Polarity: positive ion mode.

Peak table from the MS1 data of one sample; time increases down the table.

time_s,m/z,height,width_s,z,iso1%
452,343.285,5.8e3,18,2,48
452,577.518,4.4e3,6,-,-
452,218.148,3.6e3,7,-,-
452,384.302,2.9e3,3,-,-
452,162.103,2.8e3,7,-,-
452,548.406,2.3e3,9,-,-
452,762.587,2.8e3,15,-,-
452,230.138,2.4e3,2,-,-
452,287.166,2.3e3,3,-,-
452,666.471,2.2e3,18,-,-
453,377.186,7.4e3,2,2,41
453,360.211,2.9e3,2,2,52
453,622.441,2.5e3,28,-,-
453,368.198,9.9e3,2,2,42
453,455.181,5.7e3,3,1,30
453,721.185,4.2e3,1,-,-
453,804.397,3.9e3,3,1,54
453,378.182,3.4e3,3,2,36
453,755.492,3.2e3,3,1,56
453,429.340,2.1e3,11,-,-
454,484.470,4.2e3,4,1,31
454,159.077,4.2e3,3,-,-
454,753.358,3.5e3,3,1,47
454,325.137,2.4e3,3,-,-
454,529.251,2.0e3,3,-,-
454,633.516,5.2e3,3,1,38
454,796.539,4.6e3,3,1,49
454,247.163,3.1e3,5,-,-
454,588.443,2.7e3,10,1,44
454,190.105,2.4e3,4,-,-
454,548.288,2.0e3,2,-,-
455,627.533,1.1e4,79,-,-
455,269.224,1.0e4,3,-,-
455,259.166,9.1e3,3,-,-
455,669.415,7.2e3,20,-,-
455,327.214,6.9e3,4,1,35
455,425.213,4.2e3,2,-,-
455,438.300,3.4e3,8,-,-
455,740.482,9.7e3,2,1,48
455,359.165,5.9e3,2,-,-
455,411.181,5.5e3,3,1,31
455,235.169,3.8e3,3,-,-
455,575.502,3.0e3,16,-,-
455,207.135,2.7e3,3,-,-
455,559.382,2.5e3,5,-,-
455,230.141,2.5e3,3,-,-
455,706.580,2.4e3,3,-,-
455,271.279,4.0e3,3,-,-
455,578.410,2.6e3,6,-,-
455,358.152,2.1e3,3,-,-
456,383.279,4.5e3,3,-,-
456,606.554,3.6e3,11,-,-
456,593.467,2.9e3,4,-,-
456,601.515,2.5e3,13,-,-
456,399.251,2.4e3,6,-,-
456,429.151,2.2e3,3,-,-
456,174.098,2.2e3,8,-,-
457,577.518,4.4e3,30,-,-
457,404.312,2.2e3,3,-,-
457,448.362,3.7e3,4,-,-
457,629.545,3.7e3,32,1,39
457,762.603,3.1e3,4,-,-
457,136.086,2.5e3,35,-,-
457,245.099,2.2e3,3,-,-
457,592.468,8.8e3,21,-,-
457,284.292,2.3e3,4,-,-
457,357.301,2.3e3,9,-,-
458,225.911,4.6e3,10,-,-
458,428.335,8.3e3,32,1,30
458,787.597,7.0e3,5,-,-
458,383.200,4.5e3,4,-,-
458,790.555,4.0e3,75,-,-
458,648.453,2.1e3,8,-,-
458,593.472,3.2e3,16,-,-
459,603.532,7.8e3,76,-,-
459,604.439,3.8e3,3,1,40
459,546.485,4.9e3,3,1,43
459,230.138,2.8e3,6,-,-
459,287.166,2.5e3,7,-,-
459,216.086,2.3e3,5,-,-
460,343.285,6.5e3,10,-,-
460,604.537,2.9e3,5,-,-
460,603.413,2.0e3,4,-,-
460,247.167,3.6e3,8,-,-
461,787.603,7.6e3,20,-,-
461,400.304,4.7e3,87,-,-
461,384.305,4.1e3,4,-,-
461,343.788,3.2e3,20,-,-
461,248.052,2.5e3,3,-,-
461,245.224,1.0e4,3,-,-
461,437.300,6.4e3,38,1,43
461,319.191,5.3e3,3,-,-
461,335.164,5.0e3,3,-,-
461,281.247,4.7e3,3,-,-
461,812.605,4.1e3,19,-,-
461,325.210,3.8e3,3,-,-
461,247.163,3.7e3,2,-,-
461,344.239,2.7e3,3,-,-
461,735.570,2.3e3,7,-,-
461,481.265,2.2e3,8,-,-
461,788.615,1.0e4,16,-,-
461,752.542,7.8e3,8,-,-
461,387.182,4.0e3,5,-,-
461,750.538,2.3e3,38,-,-
461,718.578,2.2e3,15,-,-
461,124.960,2.2e3,9,-,-
462,909.544,3.8e3,6,1,51
462,344.230,2.5e3,67,-,-
462,706.589,2.4e3,17,-,-
462,399.255,2.3e3,4,-,-
462,734.566,6.5e3,24,-,-
462,629.552,3.4e3,3,-,-
462,357.306,2.0e3,4,-,-
462,762.604,3.6e3,9,-,-
462,339.291,3.0e3,7,-,-
462,813.680,3.0e3,23,-,-
462,811.599,5.3e3,18,-,-
462,384.311,4.2e3,3,-,-
462,717.586,3.0e3,29,-,-
462,666.475,2.7e3,9,-,-
462,248.055,2.5e3,2,-,-
463,284.910,4.0e3,25,-,-
463,339.286,3.0e3,14,-,-
463,575.500,2.8e3,17,-,-
463,626.395,3.5e3,41,-,-
463,614.455,2.8e3,13,-,-
463,648.466,2.2e3,3,-,-
463,735.583,2.2e3,2,-,-
464,485.361,6.6e3,3,1,37
464,909.541,3.5e3,24,-,-
464,516.385,5.8e3,21,-,-
464,465.235,4.8e3,26,-,-
464,629.546,3.7e3,15,1,36
464,601.512,2.5e3,3,-,-
464,239.149,2.3e3,11,-,-
464,313.273,7.9e3,4,1,23
464,768.566,3.9e3,14,-,-
464,762.588,3.7e3,17,-,-
464,667.523,3.4e3,12,-,-
464,230.141,3.1e3,7,-,-
464,174.101,2.2e3,9,-,-
464,327.194,2.0e3,2,-,-
465,559.388,2.4e3,5,-,-
465,735.570,2.2e3,10,-,-
465,245.099,3.2e3,6,-,-
465,241.884,2.2e3,14,-,-
465,553.310,2.1e3,9,-,-
465,756.549,3.2e3,13,-,-
466,229.139,8.3e3,17,-,-
466,604.433,4.2e3,5,-,-
466,414.268,3.3e3,9,-,-
466,124.962,2.5e3,15,-,-
466,341.308,2.2e3,4,-,-
466,613.484,2.1e3,6,-,-
466,459.284,4.5e3,44,-,-
466,284.910,3.7e3,1,-,-
466,606.555,3.2e3,14,-,-
466,807.565,2.8e3,8,-,-
466,534.390,2.7e3,21,-,-
466,670.427,2.2e3,3,-,-
467,516.384,6.8e3,2,-,-
467,111.091,5.0e3,30,-,-
467,626.399,3.8e3,2,-,-
467,673.387,2.2e3,5,1,40
467,218.151,3.7e3,3,-,-
467,230.138,3.4e3,12,-,-
467,220.023,3.7e3,14,-,-
467,510.357,3.0e3,3,-,-
467,754.574,2.5e3,8,-,-
467,718.585,2.0e3,9,-,-
468,437.192,7.4e3,54,-,-
468,560.410,5.5e3,34,-,-
468,359.235,4.9e3,3,-,-
468,301.180,3.2e3,13,-,-
468,210.127,2.2e3,2,-,-
468,597.342,2.0e3,18,-,-
468,561.426,2.4e3,3,-,-
468,317.209,2.3e3,15,-,-
468,271.151,2.2e3,2,-,-
468,604.442,3.5e3,2,-,-
468,752.548,8.2e3,7,-,-
468,813.682,3.0e3,31,-,-
468,438.504,2.6e3,2,-,-
469,357.300,3.0e3,9,-,-
469,834.595,2.4e3,9,-,-
469,540.448,2.3e3,6,-,-
469,339.286,4.7e3,4,-,-
469,158.962,2.2e3,5,-,-
469,536.368,4.4e3,4,-,-
469,414.271,3.3e3,8,-,-
469,540.456,2.4e3,4,-,-
470,752.539,8.4e3,5,-,-
470,91.008,3.9e3,65,-,-
470,92.504,2.7e3,36,-,-
470,117.959,2.4e3,25,-,-
470,165.989,1.1e4,103,-,-
470,460.276,3.9e3,3,-,-
470,282.277,3.8e3,2,-,-
470,363.181,2.0e3,3,-,-
471,167.987,4.6e3,76,-,-
